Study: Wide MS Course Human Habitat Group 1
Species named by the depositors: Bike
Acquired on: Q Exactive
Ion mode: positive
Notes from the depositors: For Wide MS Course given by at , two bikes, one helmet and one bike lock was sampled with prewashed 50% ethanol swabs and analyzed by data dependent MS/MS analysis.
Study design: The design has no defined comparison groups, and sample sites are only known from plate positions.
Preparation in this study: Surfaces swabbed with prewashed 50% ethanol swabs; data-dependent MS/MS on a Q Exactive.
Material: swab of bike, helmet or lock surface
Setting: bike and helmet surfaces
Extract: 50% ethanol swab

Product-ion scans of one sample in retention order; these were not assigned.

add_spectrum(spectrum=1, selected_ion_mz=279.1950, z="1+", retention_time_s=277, mz=[81.0704, 93.0703, 95.0860, 107.0858, 109.0651, 109.1014, 111.1171, 121.1014, 125.0598, 127.1118, 135.1168, 149.1325, 165.0908, 279.1992], intensity=[81, 62, 97, 69, 52, 71, 60, 65, 100, 48, 48, 43, 46, 88])

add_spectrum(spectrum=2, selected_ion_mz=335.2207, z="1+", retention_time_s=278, mz=[81.0705, 85.0653, 91.0547, 93.0704, 95.0860, 107.0858, 109.0651, 109.1013, 119.0857, 121.1014, 123.0805, 125.0962, 133.1012, 335.2250], intensity=[20, 17, 16, 22, 25, 26, 17, 19, 21, 17, 20, 29, 17, 100])

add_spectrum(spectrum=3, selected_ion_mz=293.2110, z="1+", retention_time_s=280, mz=[81.0705, 93.0703, 95.0860, 99.0808, 107.0859, 119.0858, 121.1014, 123.0807, 133.1012, 137.0962, 151.1117, 163.1116, 275.2049, 293.2152], intensity=[85, 70, 92, 70, 80, 61, 75, 61, 70, 61, 100, 64, 83, 88])

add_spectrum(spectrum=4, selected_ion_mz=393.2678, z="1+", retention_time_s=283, mz=[81.0705, 93.0703, 95.0860, 99.0444, 107.0858, 109.0664, 109.1014, 123.0806, 125.0962, 133.1013, 149.0253, 149.0982, 151.1118, 393.2688], intensity=[53, 65, 67, 65, 75, 50, 61, 64, 100, 60, 83, 51, 50, 73])

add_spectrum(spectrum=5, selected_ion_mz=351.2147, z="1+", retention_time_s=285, mz=[81.0704, 93.0702, 95.0859, 99.0445, 99.0809, 107.0858, 109.1015, 119.0857, 121.1014, 123.0804, 125.0961, 133.1010, 147.1170, 351.2139], intensity=[17, 21, 25, 21, 14, 20, 16, 16, 15, 14, 18, 17, 14, 100])

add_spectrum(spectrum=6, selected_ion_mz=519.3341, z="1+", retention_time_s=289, mz=[81.0705, 93.0703, 95.0859, 97.0651, 107.0859, 109.0651, 109.1015, 119.0858, 121.1016, 123.0806, 125.0962, 133.1012, 149.0962, 519.3328], intensity=[8, 7, 9, 5, 9, 6, 8, 6, 5, 5, 11, 6, 5, 100])

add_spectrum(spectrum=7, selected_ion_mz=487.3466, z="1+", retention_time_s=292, mz=[81.0704, 88.0398, 93.0704, 95.0859, 107.0858, 109.1014, 111.0807, 119.0856, 121.1014, 125.0962, 135.0803, 287.1639, 451.3202, 469.3312], intensity=[95, 66, 75, 99, 97, 89, 52, 47, 47, 72, 49, 50, 63, 100])

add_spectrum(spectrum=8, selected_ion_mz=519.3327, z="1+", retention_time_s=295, mz=[81.0704, 93.0703, 95.0497, 95.0859, 107.0858, 109.0650, 109.1015, 119.0856, 121.1014, 123.0804, 125.0962, 149.0959, 184.0731, 519.3318], intensity=[6, 7, 5, 8, 8, 5, 7, 5, 6, 5, 10, 5, 7, 100])

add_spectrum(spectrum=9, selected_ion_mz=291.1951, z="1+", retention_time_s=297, mz=[81.0705, 93.0703, 95.0859, 99.0444, 99.0808, 107.0858, 109.0651, 109.1014, 127.1118, 135.0804, 151.1116, 187.1116, 273.1841, 291.1993], intensity=[33, 36, 38, 47, 36, 36, 44, 34, 53, 31, 43, 63, 37, 100])

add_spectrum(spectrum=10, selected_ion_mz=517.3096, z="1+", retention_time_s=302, mz=[81.0704, 93.0703, 95.0496, 95.0860, 107.0859, 109.0651, 109.1015, 111.0807, 119.0859, 125.0961, 275.1256, 419.2406, 471.2921, 517.3095], intensity=[10, 8, 5, 10, 9, 6, 8, 5, 6, 8, 9, 6, 7, 100])

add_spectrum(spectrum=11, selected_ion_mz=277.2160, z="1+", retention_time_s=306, mz=[79.0548, 81.0704, 93.0703, 95.0859, 99.0808, 105.0702, 107.0858, 109.1015, 119.0856, 121.1013, 133.1012, 135.1168, 147.1168, 149.1325], intensity=[44, 65, 100, 82, 34, 34, 74, 48, 34, 76, 40, 81, 34, 43])

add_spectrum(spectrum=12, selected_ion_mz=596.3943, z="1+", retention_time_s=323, mz=[89.0602, 93.0704, 109.1015, 133.0859, 227.2003, 325.2271, 353.2220, 385.2482, 413.2428, 417.2744, 431.2538, 445.2690, 459.2564, 596.3935], intensity=[93, 56, 70, 58, 82, 100, 97, 92, 93, 62, 74, 66, 80, 59])
